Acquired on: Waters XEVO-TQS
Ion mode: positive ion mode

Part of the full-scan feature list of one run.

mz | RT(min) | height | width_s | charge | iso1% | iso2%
569.939 | 0.13 | 1.5e7 | 8 | - | - | -
371.116 | 0.18 | 1.4e7 | 8 | - | - | -
370.988 | 0.18 | 1.2e7 | 9 | - | - | -
415.158 | 0.24 | 1.2e7 | 10 | - | - | -
488.069 | 0.27 | 1.4e7 | 8 | - | - | -
415.030 | 0.27 | 1.3e7 | 11 | - | - | -
541.966 | 0.29 | 1.5e7 | 17 | - | - | -
267.794 | 0.29 | 1.3e7 | 16 | - | - | -
761.067 | 0.29 | 1.3e7 | 13 | - | - | -
370.924 | 0.29 | 1.2e7 | 7 | - | - | -
326.626 | 0.29 | 1.2e7 | 7 | - | - | -
612.441 | 0.33 | 1.4e7 | 17 | - | - | -
687.139 | 0.34 | 1.4e7 | 17 | - | - | -
348.775 | 0.36 | 1.3e7 | 11 | - | - | -
371.116 | 0.42 | 1.2e7 | 7 | - | - | -
362.794 | 0.44 | 1.4e7 | 17 | - | - | -
371.180 | 0.45 | 1.3e7 | 9 | - | - | -
401.907 | 0.45 | 1.3e7 | 14 | - | - | -
833.394 | 0.47 | 1.5e7 | 15 | - | - | -
349.351 | 0.47 | 1.4e7 | 7 | - | - | -
536.397 | 0.49 | 1.2e7 | 11 | - | - | -
488.389 | 0.69 | 1.4e7 | 11 | - | - | -
833.586 | 0.73 | 1.6e7 | 93 | - | - | -
609.369 | 0.75 | 1.6e7 | 27 | - | - | -
687.011 | 0.75 | 1.4e7 | 16 | - | - | -
401.907 | 0.76 | 1.4e7 | 9 | - | - | -
541.902 | 0.78 | 1.4e7 | 31 | - | - | -
334.820 | 0.84 | 1.3e7 | 12 | - | - | -
348.903 | 0.84 | 1.3e7 | 7 | - | - | -
760.939 | 0.85 | 1.4e7 | 8 | - | - | -
267.794 | 0.87 | 1.3e7 | 8 | - | - | -
760.811 | 0.91 | 1.4e7 | 17 | - | - | -
686.627 | 0.93 | 1.5e7 | 107 | - | - | -
139.753 | 0.93 | 1.5e7 | 44 | - | - | -
687.075 | 0.93 | 1.5e7 | 74 | - | - | -
760.683 | 0.93 | 1.4e7 | 17 | - | - | -
326.626 | 0.95 | 1.5e7 | 50 | - | - | -
569.939 | 0.95 | 1.4e7 | 36 | - | - | -
536.333 | 0.95 | 1.3e7 | 10 | - | - | -
488.325 | 0.96 | 1.3e7 | 12 | - | - | -
348.903 | 0.98 | 1.6e7 | 39 | - | - | -
349.287 | 1.00 | 1.6e7 | 187 | - | - | -
349.351 | 1.00 | 1.6e7 | 23 | - | - | -
392.945 | 1.00 | 1.5e7 | 5 | - | - | -
371.116 | 1.00 | 1.4e7 | 14 | - | - | -
757.355 | 1.02 | 1.6e7 | 31 | - | - | -
833.842 | 1.02 | 1.6e7 | 113 | - | - | -
542.670 | 1.02 | 1.3e7 | 10 | - | - | -
535.501 | 1.07 | 1.5e7 | 52 | - | - | -
687.011 | 1.09 | 1.5e7 | 5 | - | - | -
415.030 | 1.09 | 1.3e7 | 16 | - | - | -
760.939 | 1.09 | 1.3e7 | 11 | - | - | -
371.180 | 1.11 | 1.4e7 | 26 | - | - | -
488.453 | 1.11 | 1.3e7 | 7 | - | - | -
612.377 | 1.13 | 1.5e7 | 75 | - | - | -
348.775 | 1.13 | 1.3e7 | 5 | - | - | -
536.333 | 1.16 | 1.4e7 | 7 | - | - | -
401.907 | 1.16 | 1.3e7 | 11 | - | - | -
833.714 | 1.18 | 1.5e7 | 115 | - | - | -
834.098 | 1.18 | 1.4e7 | 46 | - | - | -
415.222 | 1.18 | 1.4e7 | 15 | - | - | -
687.139 | 1.18 | 1.4e7 | 20 | - | - | -
687.203 | 1.18 | 1.4e7 | 7 | - | - | -
402.548 | 1.18 | 1.2e7 | 15 | - | - | -
370.924 | 1.20 | 1.4e7 | 9 | - | - | -
145.003 | 1.20 | 1.3e7 | 12 | - | - | -
415.286 | 1.20 | 1.3e7 | 12 | - | - | -
393.201 | 1.22 | 1.2e7 | 13 | - | - | -
834.034 | 1.24 | 1.5e7 | 78 | - | - | -
686.691 | 1.26 | 1.6e7 | 133 | - | - | -
833.778 | 1.26 | 1.4e7 | 102 | - | - | -
686.819 | 1.27 | 1.6e7 | 97 | - | - | -
760.683 | 1.27 | 1.5e7 | 142 | - | - | -
570.771 | 1.29 | 1.5e7 | 76 | - | - | -
388.720 | 1.29 | 1.5e7 | 15 | - | - | -
139.689 | 1.29 | 1.3e7 | 12 | - | - | -
760.811 | 1.33 | 1.5e7 | 96 | - | - | -
488.005 | 1.33 | 1.3e7 | 37 | - | - | -
144.939 | 1.35 | 1.4e7 | 10 | - | - | -
542.606 | 1.36 | 1.6e7 | 163 | - | - | -
541.902 | 1.36 | 1.4e7 | 90 | - | - | -
402.099 | 1.38 | 1.6e7 | 177 | - | - | -
371.116 | 1.38 | 1.5e7 | 9 | - | - | -
371.052 | 1.38 | 1.4e7 | 15 | - | - | -
370.988 | 1.38 | 1.3e7 | 13 | - | - | -
536.333 | 1.40 | 1.5e7 | 11 | - | - | -
757.355 | 1.42 | 1.6e7 | 96 | - | - | -
325.985 | 1.42 | 1.3e7 | 28 | - | - | -
609.369 | 1.46 | 1.4e7 | 40 | - | - | -
371.180 | 1.46 | 1.3e7 | 5 | - | - | -
488.133 | 1.47 | 1.4e7 | 11 | - | - | -
542.670 | 1.47 | 1.4e7 | 19 | - | - | -
402.035 | 1.51 | 1.6e7 | 145 | - | - | -
401.907 | 1.55 | 1.4e7 | 24 | - | - | -
488.325 | 1.55 | 1.3e7 | 19 | - | - | -
348.967 | 1.56 | 1.6e7 | 233 | - | - | -
348.839 | 1.56 | 1.6e7 | 12 | - | - | -
402.483 | 1.56 | 1.6e7 | 82 | - | - | -
760.555 | 1.56 | 1.6e7 | 176 | - | - | -
687.011 | 1.56 | 1.5e7 | 75 | - | - | -
370.988 | 1.56 | 1.4e7 | 8 | - | - | -
371.244 | 1.56 | 1.4e7 | 16 | - | - | -
139.817 | 1.56 | 1.3e7 | 15 | - | - | -
415.030 | 1.58 | 1.2e7 | 16 | - | - | -
393.137 | 1.58 | 1.2e7 | 8 | - | - | -
326.626 | 1.60 | 1.4e7 | 7 | - | - | -
402.548 | 1.60 | 1.3e7 | 14 | - | - | -
393.073 | 1.60 | 1.3e7 | 9 | - | - | -
833.522 | 1.64 | 1.6e7 | 116 | - | - | -
139.753 | 1.64 | 1.3e7 | 24 | - | - | -
542.670 | 1.64 | 1.3e7 | 38 | - | - | -
240.586 | 1.64 | 1.3e7 | 31 | - | - | -
760.619 | 1.66 | 1.5e7 | 97 | - | - | -
139.945 | 1.66 | 1.3e7 | 7 | - | - | -
144.939 | 1.71 | 1.3e7 | 7 | - | - | -
393.329 | 1.71 | 1.1e7 | 5 | - | - | -
760.747 | 1.75 | 1.6e7 | 163 | - | - | -
760.939 | 1.75 | 1.6e7 | 57 | - | - | -
460.672 | 1.76 | 1.3e7 | 39 | - | - | -
536.333 | 1.76 | 1.2e7 | 12 | - | - | -
414.966 | 1.78 | 1.2e7 | 22 | - | - | -
488.453 | 1.78 | 1.2e7 | 9 | - | - | -
831.410 | 1.80 | 1.4e7 | 71 | - | - | -
392.945 | 1.80 | 1.3e7 | 17 | - | - | -
488.325 | 1.84 | 1.3e7 | 17 | - | - | -
761.003 | 1.86 | 1.5e7 | 49 | - | - | -
348.903 | 1.86 | 1.5e7 | 190 | - | - | -
371.244 | 1.86 | 1.2e7 | 15 | - | - | -
686.947 | 1.87 | 1.6e7 | 150 | - | - | -
362.794 | 1.87 | 1.4e7 | 16 | - | - | -
370.988 | 1.87 | 1.1e7 | 5 | - | - | -
488.005 | 1.89 | 1.4e7 | 22 | - | - | -
140.073 | 1.89 | 1.3e7 | 9 | - | - | -
687.139 | 1.89 | 1.3e7 | 9 | - | - | -
488.389 | 1.89 | 1.2e7 | 17 | - | - | -
415.094 | 1.89 | 1.2e7 | 10 | - | - | -
760.875 | 1.91 | 1.5e7 | 39 | - | - | -
371.180 | 1.91 | 1.3e7 | 19 | - | - | -
833.906 | 1.97 | 1.5e7 | 40 | - | - | -
348.839 | 1.97 | 1.5e7 | 9 | - | - | -
348.775 | 1.97 | 1.5e7 | 78 | - | - | -
240.586 | 1.97 | 1.3e7 | 38 | - | - | -
569.939 | 1.97 | 1.2e7 | 7 | - | - | -
761.131 | 1.97 | 1.2e7 | 27 | - | - | -
488.453 | 1.97 | 1.2e7 | 8 | - | - | -
393.137 | 1.97 | 1.1e7 | 5 | - | - | -
570.835 | 2.00 | 1.3e7 | 25 | - | - | -
371.116 | 2.00 | 1.3e7 | 31 | - | - | -
488.069 | 2.00 | 1.3e7 | 43 | - | - | -
371.052 | 2.00 | 1.2e7 | 9 | - | - | -
325.985 | 2.02 | 1.3e7 | 14 | - | - | -
415.158 | 2.04 | 1.3e7 | 10 | - | - | -
834.162 | 2.04 | 1.3e7 | 21 | - | - | -
393.201 | 2.04 | 1.3e7 | 12 | - | - | -
760.875 | 2.07 | 1.3e7 | 39 | - | - | -
415.286 | 2.09 | 1.3e7 | 26 | - | - | -
393.265 | 2.09 | 1.2e7 | 23 | - | - | -
349.351 | 2.13 | 1.5e7 | 29 | - | - | -
388.720 | 2.13 | 1.3e7 | 25 | - | - | -
686.883 | 2.13 | 1.3e7 | 7 | - | - | -
513.673 | 2.17 | 1.4e7 | 8 | - | - | -
140.201 | 2.17 | 1.3e7 | 10 | - | - | -
415.094 | 2.17 | 1.3e7 | 8 | - | - | -
569.939 | 2.17 | 1.1e7 | 9 | - | - | -
393.009 | 2.18 | 1.2e7 | 17 | - | - | -
488.005 | 2.20 | 1.3e7 | 7 | - | - | -
370.860 | 2.20 | 1.3e7 | 11 | - | - | -
348.839 | 2.22 | 1.4e7 | 125 | - | - | -
370.988 | 2.22 | 1.1e7 | 11 | - | - | -
145.067 | 2.24 | 1.6e7 | 11 | - | - | -
305.692 | 2.24 | 1.4e7 | 22 | - | - | -
415.222 | 2.26 | 1.2e7 | 5 | - | - | -
761.067 | 2.27 | 1.3e7 | 39 | - | - | -
139.689 | 2.29 | 1.2e7 | 7 | - | - | -
485.700 | 2.31 | 1.4e7 | 5 | - | - | -
334.820 | 2.33 | 1.2e7 | 15 | - | - | -
139.753 | 2.33 | 1.2e7 | 11 | - | - | -
402.548 | 2.33 | 1.2e7 | 4 | - | - | -
415.158 | 2.33 | 1.1e7 | 33 | - | - | -
348.711 | 2.33 | 1.1e7 | 9 | - | - | -
457.663 | 2.35 | 1.4e7 | 16 | - | - | -
370.924 | 2.35 | 1.2e7 | 22 | - | - | -
488.325 | 2.37 | 1.2e7 | 21 | - | - | -
401.907 | 2.40 | 1.2e7 | 35 | - | - | -
536.205 | 2.40 | 1.2e7 | 5 | - | - | -
488.133 | 2.40 | 1.1e7 | 13 | - | - | -
268.626 | 2.44 | 1.2e7 | 14 | - | - | -
460.672 | 2.44 | 1.2e7 | 11 | - | - | -
488.005 | 2.44 | 1.1e7 | 10 | - | - | -
798.959 | 2.46 | 1.1e7 | 11 | - | - | -
687.075 | 2.47 | 1.3e7 | 48 | - | - | -
686.819 | 2.49 | 1.3e7 | 43 | - | - | -
331.555 | 2.49 | 1.3e7 | 14 | - | - | -
393.201 | 2.49 | 1.3e7 | 8 | - | - | -
415.222 | 2.49 | 1.1e7 | 13 | - | - | -
686.563 | 2.51 | 1.2e7 | 26 | - | - | -
393.073 | 2.51 | 1.2e7 | 23 | - | - | -
569.939 | 2.51 | 1.2e7 | 21 | - | - | -
393.137 | 2.51 | 1.2e7 | 23 | - | - | -
542.670 | 2.51 | 1.1e7 | 10 | - | - | -
833.202 | 2.53 | 1.1e7 | 15 | - | - | -
535.885 | 2.55 | 1.2e7 | 26 | - | - | -
362.794 | 2.57 | 1.6e7 | 87 | - | - | -
415.094 | 2.58 | 1.2e7 | 9 | - | - | -
687.139 | 2.58 | 1.1e7 | 23 | - | - | -
612.185 | 2.60 | 1.2e7 | 17 | - | - | -
268.626 | 2.60 | 1.1e7 | 17 | - | - | -
371.116 | 2.62 | 1.2e7 | 10 | - | - | -
535.693 | 2.62 | 1.1e7 | 13 | - | - | -
799.151 | 2.64 | 1.2e7 | 22 | - | - | -
392.945 | 2.64 | 1.0e7 | 11 | - | - | -
761.067 | 2.66 | 1.3e7 | 12 | - | - | -
761.131 | 2.66 | 1.2e7 | 15 | - | - | -
181.239 | 2.66 | 1.1e7 | 5 | - | - | -
402.483 | 2.68 | 1.2e7 | 15 | - | - | -
305.692 | 2.71 | 1.4e7 | 36 | - | - | -
570.707 | 2.73 | 1.1e7 | 13 | - | - | -
542.670 | 2.73 | 1.0e7 | 9 | - | - | -
414.966 | 2.78 | 1.2e7 | 20 | - | - | -
326.561 | 2.80 | 1.1e7 | 11 | - | - | -
687.011 | 2.82 | 1.2e7 | 23 | - | - | -
686.883 | 2.82 | 1.2e7 | 22 | - | - | -
180.599 | 2.82 | 1.0e7 | 7 | - | - | -
485.700 | 2.86 | 1.3e7 | 19 | - | - | -
487.941 | 2.88 | 1.2e7 | 21 | - | - | -
833.522 | 2.88 | 1.1e7 | 13 | - | - | -
488.005 | 2.91 | 1.0e7 | 7 | - | - | -
610.969 | 2.93 | 1.2e7 | 8 | - | - | -
761.067 | 2.95 | 1.3e7 | 8 | - | - | -
331.555 | 2.95 | 1.1e7 | 12 | - | - | -
570.835 | 2.97 | 1.2e7 | 7 | - | - | -
401.971 | 2.98 | 1.2e7 | 24 | - | - | -
541.902 | 3.00 | 1.1e7 | 12 | - | - | -
610.585 | 3.00 | 1.0e7 | 11 | - | - | -
799.471 | 3.00 | 9.8e6 | 7 | - | - | -
610.713 | 3.02 | 1.1e7 | 7 | - | - | -
832.818 | 3.06 | 1.2e7 | 17 | - | - | -
798.511 | 3.06 | 1.2e7 | 22 | - | - | -
757.355 | 3.06 | 1.1e7 | 31 | - | - | -
686.691 | 3.08 | 1.1e7 | 8 | - | - | -
393.009 | 3.08 | 1.0e7 | 14 | - | - | -
326.561 | 3.09 | 1.4e7 | 17 | - | - | -
760.875 | 3.11 | 1.2e7 | 47 | - | - | -
798.575 | 3.11 | 1.2e7 | 25 | - | - | -
326.305 | 3.11 | 1.1e7 | 5 | - | - | -
610.905 | 3.13 | 1.2e7 | 10 | - | - | -
357.033 | 3.13 | 1.1e7 | 12 | - | - | -
415.158 | 3.13 | 1.1e7 | 9 | - | - | -
326.241 | 3.19 | 1.2e7 | 10 | - | - | -
570.707 | 3.20 | 1.3e7 | 14 | - | - | -
326.049 | 3.20 | 1.2e7 | 21 | - | - | -
686.435 | 3.20 | 1.1e7 | 8 | - | - | -
485.700 | 3.26 | 1.2e7 | 9 | - | - | -
326.305 | 3.29 | 1.3e7 | 8 | - | - | -
268.626 | 3.31 | 1.4e7 | 54 | - | - | -
348.775 | 3.31 | 1.1e7 | 24 | - | - | -
833.074 | 3.31 | 1.1e7 | 15 | - | - | -
415.158 | 3.31 | 1.1e7 | 13 | - | - | -
610.329 | 3.35 | 1.3e7 | 17 | - | - | -
415.286 | 3.39 | 1.2e7 | 9 | - | - | -
415.222 | 3.39 | 1.1e7 | 20 | - | - | -
832.498 | 3.42 | 1.2e7 | 23 | - | - | -
798.511 | 3.42 | 1.2e7 | 4 | - | - | -
460.608 | 3.44 | 9.8e6 | 16 | - | - | -
831.602 | 3.48 | 1.1e7 | 5 | - | - | -
799.407 | 3.49 | 1.3e7 | 24 | - | - | -
326.305 | 3.49 | 1.2e7 | 10 | - | - | -
832.306 | 3.49 | 1.0e7 | 13 | - | - | -
393.073 | 3.53 | 1.1e7 | 8 | - | - | -
760.811 | 3.53 | 1.1e7 | 31 | - | - | -
349.351 | 3.53 | 1.1e7 | 25 | - | - | -
144.555 | 3.60 | 1.6e7 | 96 | - | - | -
305.692 | 3.62 | 1.1e7 | 9 | - | - | -
570.067 | 3.64 | 1.1e7 | 16 | - | - | -
460.608 | 3.64 | 1.1e7 | 14 | - | - | -
757.355 | 3.66 | 1.2e7 | 16 | - | - | -
799.663 | 3.68 | 1.3e7 | 8 | - | - | -
799.535 | 3.68 | 1.2e7 | 15 | - | - | -
388.720 | 3.68 | 1.1e7 | 8 | - | - | -
129.189 | 3.68 | 1.1e7 | 7 | - | - | -
145.195 | 3.69 | 1.6e7 | 107 | - | - | -
542.030 | 3.69 | 1.3e7 | 13 | - | - | -
357.161 | 3.69 | 1.2e7 | 14 | - | - | -
799.791 | 3.69 | 1.1e7 | 14 | - | - | -
799.599 | 3.71 | 1.0e7 | 7 | - | - | -
305.692 | 3.73 | 1.2e7 | 28 | - | - | -
799.471 | 3.73 | 1.2e7 | 37 | - | - | -
686.371 | 3.77 | 1.2e7 | 10 | - | - | -
268.882 | 3.80 | 1.2e7 | 11 | - | - | -
831.794 | 3.80 | 1.1e7 | 8 | - | - | -
799.727 | 3.80 | 1.1e7 | 24 | - | - | -
326.433 | 3.82 | 1.2e7 | 12 | - | - | -
402.355 | 3.82 | 1.2e7 | 47 | - | - | -
334.756 | 3.84 | 1.4e7 | 45 | - | - | -
268.946 | 3.84 | 1.0e7 | 9 | - | - | -
388.656 | 3.86 | 1.4e7 | 32 | - | - | -
326.561 | 3.86 | 1.2e7 | 9 | - | - | -
402.419 | 3.88 | 1.3e7 | 22 | - | - | -
799.599 | 3.90 | 1.2e7 | 8 | - | - | -
348.775 | 3.91 | 1.1e7 | 8 | - | - | -
344.806 | 3.91 | 1.1e7 | 5 | - | - | -
362.858 | 3.95 | 1.2e7 | 10 | - | - | -
326.241 | 3.95 | 1.1e7 | 8 | - | - | -
799.407 | 3.95 | 1.1e7 | 16 | - | - | -
262.480 | 3.97 | 1.5e7 | 62 | - | - | -
344.870 | 3.97 | 1.1e7 | 9 | - | - | -
757.355 | 3.99 | 1.3e7 | 8 | - | - | -
832.178 | 4.00 | 1.1e7 | 7 | - | - | -
570.067 | 4.00 | 1.0e7 | 19 | - | - | -
180.471 | 4.02 | 1.2e7 | 9 | - | - | -
799.983 | 4.02 | 1.2e7 | 23 | - | - | -
344.934 | 4.02 | 1.2e7 | 14 | - | - | -
799.663 | 4.02 | 1.1e7 | 10 | - | - | -
140.393 | 4.04 | 1.6e7 | 80 | - | - | -
263.248 | 4.06 | 1.4e7 | 40 | - | - | -
570.579 | 4.06 | 1.1e7 | 26 | - | - | -
344.998 | 4.10 | 1.2e7 | 17 | - | - | -
516.682 | 4.10 | 1.2e7 | 13 | - | - | -
253.005 | 4.11 | 1.1e7 | 11 | - | - | -
683.362 | 4.11 | 1.0e7 | 11 | - | - | -
357.161 | 4.17 | 1.4e7 | 126 | - | - | -
362.858 | 4.17 | 1.1e7 | 13 | - | - | -
349.223 | 4.19 | 1.3e7 | 51 | - | - | -
402.163 | 4.19 | 1.2e7 | 8 | - | - | -
832.050 | 4.19 | 1.1e7 | 8 | - | - | -
831.986 | 4.19 | 1.1e7 | 8 | - | - | -
326.369 | 4.20 | 1.1e7 | 12 | - | - | -
129.189 | 4.22 | 1.3e7 | 27 | - | - | -
799.471 | 4.22 | 1.3e7 | 14 | - | - | -
326.433 | 4.22 | 1.2e7 | 21 | - | - | -
799.727 | 4.24 | 1.2e7 | 25 | - | - | -
349.287 | 4.24 | 1.2e7 | 28 | - | - | -
252.877 | 4.24 | 1.2e7 | 12 | - | - | -
162.161 | 4.26 | 1.0e7 | 7 | - | - | -
362.794 | 4.28 | 1.5e7 | 85 | - | - | -
609.561 | 4.30 | 1.3e7 | 9 | - | - | -
252.941 | 4.30 | 1.3e7 | 22 | - | - | -
799.663 | 4.31 | 1.3e7 | 16 | - | - | -
760.555 | 4.31 | 1.3e7 | 39 | - | - | -
570.131 | 4.31 | 1.1e7 | 8 | - | - | -
348.839 | 4.33 | 1.2e7 | 14 | - | - | -
252.685 | 4.33 | 1.2e7 | 7 | - | - | -
388.656 | 4.35 | 1.3e7 | 8 | - | - | -
487.877 | 4.35 | 1.1e7 | 14 | - | - | -
460.608 | 4.35 | 1.1e7 | 5 | - | - | -
128.805 | 4.39 | 1.6e7 | 96 | - | - | -
799.855 | 4.39 | 1.2e7 | 19 | - | - | -
251.149 | 4.40 | 1.2e7 | 10 | - | - | -
402.163 | 4.40 | 1.1e7 | 21 | - | - | -
686.307 | 4.42 | 1.2e7 | 13 | - | - | -
331.555 | 4.42 | 1.1e7 | 9 | - | - | -
570.131 | 4.44 | 1.0e7 | 13 | - | - | -
162.097 | 4.48 | 1.2e7 | 5 | - | - | -
162.033 | 4.48 | 1.1e7 | 10 | - | - | -
128.869 | 4.50 | 1.6e7 | 88 | - | - | -
356.329 | 4.50 | 1.2e7 | 24 | - | - | -
161.969 | 4.50 | 1.1e7 | 11 | - | - | -
359.210 | 4.51 | 1.2e7 | 36 | - | - | -
570.579 | 4.51 | 1.0e7 | 10 | - | - | -
128.613 | 4.53 | 1.3e7 | 51 | - | - | -
326.369 | 4.53 | 1.0e7 | 8 | - | - | -
570.259 | 4.55 | 1.3e7 | 17 | - | - | -
799.663 | 4.55 | 1.3e7 | 57 | - | - | -
570.195 | 4.55 | 1.1e7 | 14 | - | - | -
128.677 | 4.57 | 1.4e7 | 52 | - | - | -
542.478 | 4.59 | 1.2e7 | 79 | - | - | -
129.125 | 4.61 | 1.6e7 | 95 | - | - | -
388.656 | 4.61 | 1.2e7 | 12 | - | - | -
326.241 | 4.61 | 1.0e7 | 9 | - | - | -
128.997 | 4.62 | 1.6e7 | 98 | - | - | -
128.741 | 4.62 | 1.5e7 | 73 | - | - | -
610.201 | 4.62 | 1.3e7 | 126 | - | - | -
326.433 | 4.62 | 1.1e7 | 8 | - | - | -
760.619 | 4.64 | 1.1e7 | 11 | - | - | -
252.621 | 4.66 | 1.1e7 | 9 | - | - | -
129.189 | 4.68 | 1.5e7 | 31 | - | - | -
542.030 | 4.68 | 1.2e7 | 7 | - | - | -
362.858 | 4.68 | 1.2e7 | 24 | - | - | -
609.561 | 4.68 | 1.2e7 | 14 | - | - | -
348.967 | 4.68 | 1.1e7 | 21 | - | - | -
799.535 | 4.71 | 1.5e7 | 128 | - | - | -
334.756 | 4.71 | 1.4e7 | 17 | - | - | -
349.095 | 4.71 | 1.2e7 | 4 | - | - | -
349.223 | 4.71 | 1.1e7 | 10 | - | - | -
534.221 | 4.71 | 1.0e7 | 12 | - | - | -
326.369 | 4.73 | 1.3e7 | 17 | - | - | -
799.791 | 4.73 | 1.2e7 | 48 | - | - | -
349.031 | 4.73 | 1.0e7 | 12 | - | - | -
358.249 | 4.75 | 1.3e7 | 46 | - | - | -
402.419 | 4.77 | 1.3e7 | 16 | - | - | -
162.161 | 4.77 | 1.2e7 | 7 | - | - | -
415.158 | 4.77 | 1.1e7 | 7 | - | - | -
800.175 | 4.79 | 1.3e7 | 14 | - | - | -
144.555 | 4.79 | 1.1e7 | 11 | - | - | -
305.692 | 4.79 | 1.0e7 | 10 | - | - | -
402.099 | 4.81 | 1.2e7 | 38 | - | - | -
798.319 | 4.82 | 1.0e7 | 10 | - | - | -
757.355 | 4.84 | 1.2e7 | 4 | - | - | -
145.195 | 4.86 | 1.4e7 | 37 | - | - | -
534.285 | 4.86 | 1.2e7 | 10 | - | - | -
